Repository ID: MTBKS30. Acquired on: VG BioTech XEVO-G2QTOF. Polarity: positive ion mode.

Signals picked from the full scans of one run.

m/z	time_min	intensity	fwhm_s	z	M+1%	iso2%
756.447	4.02	2.5e2	1	-	-	-
112.018	4.03	3.2e2	1	-	-	-
226.177	4.03	2.8e2	2	-	-	-
130.048	4.03	2.2e2	2	-	-	-
184.984	4.03	1.8e2	2	-	-	-
147.078	4.03	1.6e2	1	-	-	-
188.959	4.03	1.4e2	5	-	-	-
183.101	4.03	1.4e2	3	-	-	-
917.465	4.03	1.3e2	1	-	-	-
612.171	4.03	1.2e2	1	-	-	-
116.071	4.03	1.2e2	2	-	-	-
167.103	4.03	1.2e2	5	-	-	-
182.985	4.03	2.2e2	4	-	-	-
186.951	4.03	1.9e2	2	-	-	-
128.954	4.04	2.5e2	3	-	-	-
203.112	4.04	1.4e2	1	-	-	-
223.135	4.04	1.1e2	4	-	-	-
171.991	4.04	2.7e2	2	-	-	-
227.165	4.04	1.8e2	2	-	-	-
89.503	4.04	1.2e2	2	-	-	-
216.676	4.04	1.5e2	1	-	-	-
129.125	4.04	1.3e2	1	-	-	-
147.929	4.04	1.3e2	2	-	-	-
163.040	4.05	1.8e2	2	-	-	-
184.988	4.05	1.8e2	3	-	-	-
154.991	4.05	1.6e2	3	-	-	-
145.047	4.05	1.2e2	1	-	-	-
181.122	4.05	2.7e2	2	-	-	-
167.109	4.05	1.4e2	2	-	-	-
227.162	4.05	1.6e2	2	-	-	-
141.959	4.05	1.4e2	8	-	-	-
169.978	4.06	2.9e2	1	-	-	-
224.164	4.06	1.5e2	2	-	-	-
199.994	4.06	1.2e2	1	-	-	-
465.102	4.06	3.1e2	3	-	-	-
130.052	4.06	1.5e2	2	-	-	-
308.092	4.06	1.1e2	5	-	-	-
141.089	4.06	2.0e2	2	-	-	-
139.111	4.06	1.8e2	2	-	-	-
235.133	4.06	1.3e2	2	-	-	-
